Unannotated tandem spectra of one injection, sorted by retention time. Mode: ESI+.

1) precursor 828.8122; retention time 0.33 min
<mzs>80.947 82.944 118.971 257.822 306.773 306.827 207.895 198.861 196.858 308.767 256.811 322.839 270.885</mzs>
<intensities>999 298 122 118 96 83 71 67 65 44 44 41 40</intensities>

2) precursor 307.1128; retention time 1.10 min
<mzs>106.059 53.035 68.958 70.063 112.920 93.063</mzs>
<intensities>999 804 527 500 474 256</intensities>

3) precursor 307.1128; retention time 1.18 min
<mzs>77.035 92.047 127.862 215.055 185.096 118.068 259.100 117.037 119.055 143.073 144.986 93.057 107.048 133.072 188.868</mzs>
<intensities>999 336 226 197 194 187 169 169 120 111 106 85 82 76 46</intensities>

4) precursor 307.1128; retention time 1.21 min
<mzs>92.041 192.051 117.041 51.018 77.029 67.047 66.038 55.046 82.056 78.034 120.068 157.046 58.952 145.057 93.047 180.059 115.040 66.980 78.957</mzs>
<intensities>999 697 670 504 503 409 386 365 353 333 277 242 215 207 196 187 109 82 42</intensities>

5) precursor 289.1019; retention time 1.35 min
<mzs>179.058 55.049 93.055 128.050 150.031 78.028 159.050 77.030 153.049 109.011 90.006 108.039 206.072 218.063 80.047</mzs>
<intensities>999 940 876 647 591 564 525 471 451 446 391 325 221 89 54</intensities>

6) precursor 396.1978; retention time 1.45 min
<mzs>96.033 55.011 73.019 168.048 122.044 77.030 97.036 68.041 291.802 55.048</mzs>
<intensities>999 115 109 97 95 91 88 74 61 47</intensities>

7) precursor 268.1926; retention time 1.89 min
<mzs>118.051 167.055 168.062 80.040 91.044 117.044 107.047 77.031 53.033 169.063 65.031 93.045 210.099 66.040 79.035 140.038 121.955 132.052 183.076 181.060 115.040 166.044 90.020 139.040 182.071 130.049 63.014 94.055</mzs>
<intensities>999 863 728 660 622 591 535 503 314 263 243 222 219 218 216 215 214 206 199 199 198 189 188 183 177 177 174 171</intensities>

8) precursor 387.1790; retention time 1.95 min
<mzs>105.058 77.030 79.045 103.043 91.043 106.061</mzs>
<intensities>999 582 496 275 118 67</intensities>

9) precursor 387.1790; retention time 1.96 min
<mzs>105.058 79.045 77.030 103.042 91.044 78.034 106.061 93.059</mzs>
<intensities>999 372 343 162 94 58 50 45</intensities>

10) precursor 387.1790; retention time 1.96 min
<mzs>105.058 77.030 79.045 103.043 106.060 91.044 104.043</mzs>
<intensities>999 541 483 266 100 95 56</intensities>

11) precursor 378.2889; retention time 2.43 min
<mzs>167.071 184.098 168.079 107.059 93.056 55.054 183.090 195.087 119.057 185.104 81.055 108.068 169.084 80.048 65.038 211.110 141.066</mzs>
<intensities>999 562 445 314 247 212 178 149 103 92 73 71 67 57 54 52 47</intensities>

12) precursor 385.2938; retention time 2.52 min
<mzs>55.031 67.026 81.036 69.041 95.046 105.026 79.022 91.015 54.995 77.006 68.029 71.016 53.014 70.043 109.059 82.038 117.006 119.032 92.021 109.015 119.101</mzs>
<intensities>999 698 545 371 316 285 266 211 210 156 99 98 74 72 71 69 68 61 57 56 51</intensities>

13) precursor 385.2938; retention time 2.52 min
<mzs>55.031 67.026 81.037 69.042 79.022 95.047 91.017 93.031 57.009 77.006 57.046 85.032 105.024 71.022 68.031 65.010 83.015 107.039 70.985 94.033 54.995</mzs>
<intensities>999 964 638 606 438 377 233 214 199 145 89 80 66 60 53 51 48 47 45 42 41</intensities>

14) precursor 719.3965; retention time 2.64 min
<mzs>239.163 127.036 187.063 409.289 193.117 169.046 385.208 159.042 140.070 69.033 227.136 134.094 151.027 188.056 331.205 102.088 371.255</mzs>
<intensities>999 431 291 261 241 238 206 204 177 165 131 121 117 116 93 59 55</intensities>

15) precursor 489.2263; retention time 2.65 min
<mzs>105.069 79.054 77.037 91.052 106.072 119.048</mzs>
<intensities>999 228 162 93 74 46</intensities>

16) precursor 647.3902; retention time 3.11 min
<mzs>70.063 105.068 77.039 109.099 94.076 69.031 287.088 97.075 249.124 122.062 121.066</mzs>
<intensities>999 580 548 525 520 407 340 295 130 89 82</intensities>

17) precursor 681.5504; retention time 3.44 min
<mzs>399.292 115.083 88.072 198.127 113.073 401.283 177.096 276.112 400.297 405.201 200.195 57.070 365.073 272.128 100.046 212.135 180.077 581.570 96.076 367.116 227.170 221.114 163.822</mzs>
<intensities>999 691 604 297 252 231 226 221 216 212 192 174 165 147 147 136 128 120 119 117 110 100 42</intensities>

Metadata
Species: Antarctic bacteria
Acquired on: Agilent QTOF
Treatment: sodium nitroprusside (SNP)
Medium: ISP4
Dataset: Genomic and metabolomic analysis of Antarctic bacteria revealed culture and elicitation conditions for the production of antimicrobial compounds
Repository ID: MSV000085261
